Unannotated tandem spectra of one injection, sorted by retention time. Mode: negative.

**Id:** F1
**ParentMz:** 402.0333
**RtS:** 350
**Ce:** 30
m/z | intensidade
61.990 | 7
225.016 | 14
317.057 | 100
END

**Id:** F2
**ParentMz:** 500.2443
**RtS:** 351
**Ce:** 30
m/z | intensidade
128.039 | 16
145.057 | 26
158.040 | 34
158.062 | 4
223.103 | 16
243.149 | 17
256.131 | 83
314.193 | 32
317.060 | 25
482.212 | 16
482.282 | 8
482.305 | 71
500.250 | 100
END

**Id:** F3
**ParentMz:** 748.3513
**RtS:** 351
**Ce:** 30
m/z | intensidade
730.337 | 14
748.359 | 100
END

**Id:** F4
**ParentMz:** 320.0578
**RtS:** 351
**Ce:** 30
m/z | intensidade
61.988 | 3
82.962 | 12
228.015 | 22
320.056 | 100
END

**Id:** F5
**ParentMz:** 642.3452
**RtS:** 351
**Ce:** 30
m/z | intensidade
131.044 | 1
429.208 | 1
509.317 | 1
527.281 | 1
527.317 | 5
624.344 | 5
640.313 | 1
642.351 | 100
END

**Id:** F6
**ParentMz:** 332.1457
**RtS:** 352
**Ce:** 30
m/z | intensidade
129.104 | 19
130.087 | 14
154.007 | 21
158.034 | 32
158.047 | 100
181.094 | 11
267.094 | 55
267.107 | 41
END

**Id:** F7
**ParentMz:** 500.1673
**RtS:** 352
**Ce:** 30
m/z | intensidade
127.051 | 5
128.035 | 8
145.060 | 14
158.045 | 100
158.083 | 7
180.107 | 8
229.130 | 31
256.124 | 11
308.188 | 10
317.061 | 10
456.238 | 9
482.290 | 11
END

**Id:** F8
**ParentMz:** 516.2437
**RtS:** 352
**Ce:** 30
m/z | intensidade
145.098 | 3
272.129 | 7
272.144 | 5
284.138 | 5
472.194 | 6
472.221 | 36
472.313 | 6
486.218 | 15
486.237 | 68
498.227 | 18
498.254 | 12
516.242 | 100
END

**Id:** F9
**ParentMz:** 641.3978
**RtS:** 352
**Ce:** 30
m/z | intensidade
328.181 | 1
597.234 | 1
597.282 | 1
639.349 | 2
641.400 | 100
END

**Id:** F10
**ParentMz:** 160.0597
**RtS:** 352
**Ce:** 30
m/z | intensidade
59.012 | 100
END

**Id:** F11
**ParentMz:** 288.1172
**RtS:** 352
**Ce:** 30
m/z | intensidade
130.049 | 47
145.067 | 17
145.096 | 100
156.112 | 17
184.103 | 56
END

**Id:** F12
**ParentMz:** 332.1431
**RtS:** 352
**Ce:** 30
m/z | intensidade
61.991 | 38
130.086 | 83
158.044 | 92
167.047 | 94
187.103 | 100
END

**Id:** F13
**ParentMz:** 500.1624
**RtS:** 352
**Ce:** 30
m/z | intensidade
59.010 | 5
61.988 | 4
128.032 | 10
145.060 | 10
145.097 | 2
158.045 | 100
211.120 | 2
223.114 | 13
456.832 | 16
482.260 | 4
482.302 | 22
END

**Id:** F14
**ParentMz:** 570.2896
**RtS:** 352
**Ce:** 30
m/z | intensidade
59.016 | 48
258.186 | 100
END

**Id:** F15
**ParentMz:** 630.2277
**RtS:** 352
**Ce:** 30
m/z | intensidade
168.110 | 11
212.102 | 77
256.097 | 47
288.122 | 100
612.267 | 42
612.331 | 83
END

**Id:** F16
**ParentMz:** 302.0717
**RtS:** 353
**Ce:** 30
m/z | intensidade
61.989 | 100
267.101 | 31
END

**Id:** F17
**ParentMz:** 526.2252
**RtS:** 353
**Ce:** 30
m/z | intensidade
157.106 | 100
END

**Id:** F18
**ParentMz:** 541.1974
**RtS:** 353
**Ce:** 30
m/z | intensidade
128.034 | 100
128.043 | 44
185.060 | 53
467.346 | 85
END

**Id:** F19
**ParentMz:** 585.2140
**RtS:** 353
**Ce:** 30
m/z | intensidade
243.100 | 100
END

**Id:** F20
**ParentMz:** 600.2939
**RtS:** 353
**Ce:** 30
m/z | intensidade
258.178 | 100
END

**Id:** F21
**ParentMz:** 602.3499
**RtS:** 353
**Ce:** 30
m/z | intensidade
602.292 | 30
602.326 | 21
602.362 | 100
END

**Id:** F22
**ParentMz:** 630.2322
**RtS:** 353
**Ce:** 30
m/z | intensidade
288.119 | 100
END

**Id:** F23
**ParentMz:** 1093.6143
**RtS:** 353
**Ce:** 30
m/z | intensidade
1031.921 | 18
1093.600 | 100
END

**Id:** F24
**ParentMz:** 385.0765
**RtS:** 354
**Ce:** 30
m/z | intensidade
59.014 | 62
243.144 | 100
END

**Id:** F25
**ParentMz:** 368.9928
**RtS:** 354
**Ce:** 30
m/z | intensidade
59.015 | 11
59.019 | 4
141.021 | 30
186.965 | 10
188.936 | 23
204.970 | 100
244.909 | 15
246.980 | 11
262.922 | 19
END

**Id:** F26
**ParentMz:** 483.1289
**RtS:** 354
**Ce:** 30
m/z | intensidade
141.016 | 10
294.902 | 9
341.111 | 10
400.867 | 100
END

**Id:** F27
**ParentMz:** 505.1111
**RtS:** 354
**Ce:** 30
m/z | intensidade
89.031 | 25
119.035 | 16
161.045 | 19
179.058 | 50
334.900 | 20
336.914 | 21
341.092 | 21
341.111 | 100
357.143 | 21
363.093 | 43
442.862 | 24
460.842 | 24
END

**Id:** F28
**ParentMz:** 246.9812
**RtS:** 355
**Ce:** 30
m/z | intensidade
59.015 | 100
141.019 | 4
END

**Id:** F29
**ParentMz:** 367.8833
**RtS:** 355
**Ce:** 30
m/z | intensidade
60.994 | 13
188.940 | 76
228.928 | 8
294.908 | 100
320.120 | 10
END

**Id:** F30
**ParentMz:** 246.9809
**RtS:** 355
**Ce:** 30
m/z | intensidade
59.015 | 100
141.018 | 3
END

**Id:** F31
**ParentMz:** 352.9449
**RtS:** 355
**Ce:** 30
m/z | intensidade
188.940 | 100
270.943 | 4
END

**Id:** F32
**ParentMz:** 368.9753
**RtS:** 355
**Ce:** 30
m/z | intensidade
59.014 | 22
99.005 | 2
141.016 | 16
186.957 | 3
188.939 | 3
204.969 | 100
246.979 | 6
END

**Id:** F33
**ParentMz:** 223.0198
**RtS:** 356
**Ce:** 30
m/z | intensidade
59.015 | 100
END

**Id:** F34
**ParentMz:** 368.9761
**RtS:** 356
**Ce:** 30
m/z | intensidade
59.014 | 26
141.015 | 13
186.956 | 3
204.971 | 100
246.981 | 9
END

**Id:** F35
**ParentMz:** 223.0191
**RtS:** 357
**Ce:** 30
m/z | intensidade
59.015 | 100
END

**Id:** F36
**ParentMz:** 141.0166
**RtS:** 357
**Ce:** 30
m/z | intensidade
59.015 | 100
END

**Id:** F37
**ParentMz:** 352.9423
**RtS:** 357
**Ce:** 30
m/z | intensidade
188.939 | 100
270.944 | 3
END

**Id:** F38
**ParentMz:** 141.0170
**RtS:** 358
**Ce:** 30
m/z | intensidade
59.016 | 100
END

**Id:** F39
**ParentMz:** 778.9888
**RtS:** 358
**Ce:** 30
m/z | intensidade
286.973 | 3
328.983 | 13
368.972 | 26
410.985 | 63
450.982 | 50
492.995 | 23
516.953 | 2
532.983 | 100
575.000 | 20
596.983 | 4
614.986 | 54
656.980 | 3
696.995 | 8
END

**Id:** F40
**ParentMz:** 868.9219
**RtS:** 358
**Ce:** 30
m/z | intensidade
59.016 | 3
141.017 | 13
223.020 | 5
458.895 | 3
492.986 | 4
540.888 | 3
540.915 | 2
622.917 | 45
623.049 | 3
702.693 | 3
704.921 | 100
704.969 | 4
786.920 | 67
END

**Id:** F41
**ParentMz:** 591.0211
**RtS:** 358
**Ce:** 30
m/z | intensidade
59.015 | 3
141.017 | 100
181.011 | 4
223.019 | 41
246.979 | 3
263.012 | 36
305.023 | 15
305.042 | 2
328.995 | 2
345.014 | 23
387.024 | 4
END

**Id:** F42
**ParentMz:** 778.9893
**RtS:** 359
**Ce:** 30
m/z | intensidade
141.015 | 3
246.981 | 3
286.971 | 2
328.980 | 8
368.977 | 12
410.988 | 76
450.980 | 52
492.987 | 33
532.936 | 2
532.982 | 100
574.991 | 19
614.985 | 83
656.996 | 3
696.989 | 17
END

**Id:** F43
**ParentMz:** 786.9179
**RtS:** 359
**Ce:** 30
m/z | intensidade
141.018 | 16
376.904 | 3
458.909 | 15
540.864 | 2
540.914 | 57
622.919 | 100
622.991 | 5
704.920 | 49
786.907 | 2
END

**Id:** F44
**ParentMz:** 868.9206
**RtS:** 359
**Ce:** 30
m/z | intensidade
59.014 | 4
141.016 | 24
223.021 | 3
458.915 | 3
540.907 | 8
622.913 | 76
622.962 | 3
704.920 | 100
786.922 | 93
806.856 | 3
868.908 | 6
868.930 | 3
END

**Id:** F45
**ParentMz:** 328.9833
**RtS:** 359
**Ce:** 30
m/z | intensidade
59.014 | 51
141.017 | 100
164.977 | 7
246.980 | 5
END

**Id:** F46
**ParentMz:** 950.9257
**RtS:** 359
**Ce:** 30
m/z | intensidade
59.016 | 3
141.017 | 33
458.919 | 2
540.924 | 2
622.915 | 22
704.915 | 53
704.962 | 4
786.919 | 99
868.829 | 2
868.841 | 5
868.934 | 100
950.914 | 12
END

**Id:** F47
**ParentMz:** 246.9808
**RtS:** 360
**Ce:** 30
m/z | intensidade
59.015 | 100
END

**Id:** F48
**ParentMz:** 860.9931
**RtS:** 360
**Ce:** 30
m/z | intensidade
141.016 | 8
328.981 | 8
368.976 | 5
410.987 | 25
450.968 | 3
492.987 | 17
532.974 | 45
574.991 | 29
598.975 | 3
614.981 | 100
615.062 | 2
656.970 | 2
656.996 | 5
657.023 | 6
696.993 | 59
739.006 | 4
778.986 | 12
779.012 | 7
END

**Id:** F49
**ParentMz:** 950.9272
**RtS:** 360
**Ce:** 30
m/z | intensidade
59.014 | 3
141.018 | 38
223.016 | 2
540.910 | 8
622.910 | 10
704.923 | 41
786.926 | 100
786.981 | 7
868.934 | 73
868.994 | 5
950.932 | 5
END

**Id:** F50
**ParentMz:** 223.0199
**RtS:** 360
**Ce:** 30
m/z | intensidade
59.016 | 100
END

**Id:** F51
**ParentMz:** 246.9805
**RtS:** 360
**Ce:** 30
m/z | intensidade
59.014 | 100
141.017 | 3
END

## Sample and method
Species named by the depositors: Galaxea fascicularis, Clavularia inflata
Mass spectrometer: ABI Sciex 6600 TripleTOF
Study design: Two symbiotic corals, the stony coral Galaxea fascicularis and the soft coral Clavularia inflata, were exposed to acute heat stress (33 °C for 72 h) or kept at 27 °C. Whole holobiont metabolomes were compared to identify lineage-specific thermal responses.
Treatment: control (27 °C)
Time: 72 h
Method: HILIC, negative mode
Material: whole coral holobiont
Run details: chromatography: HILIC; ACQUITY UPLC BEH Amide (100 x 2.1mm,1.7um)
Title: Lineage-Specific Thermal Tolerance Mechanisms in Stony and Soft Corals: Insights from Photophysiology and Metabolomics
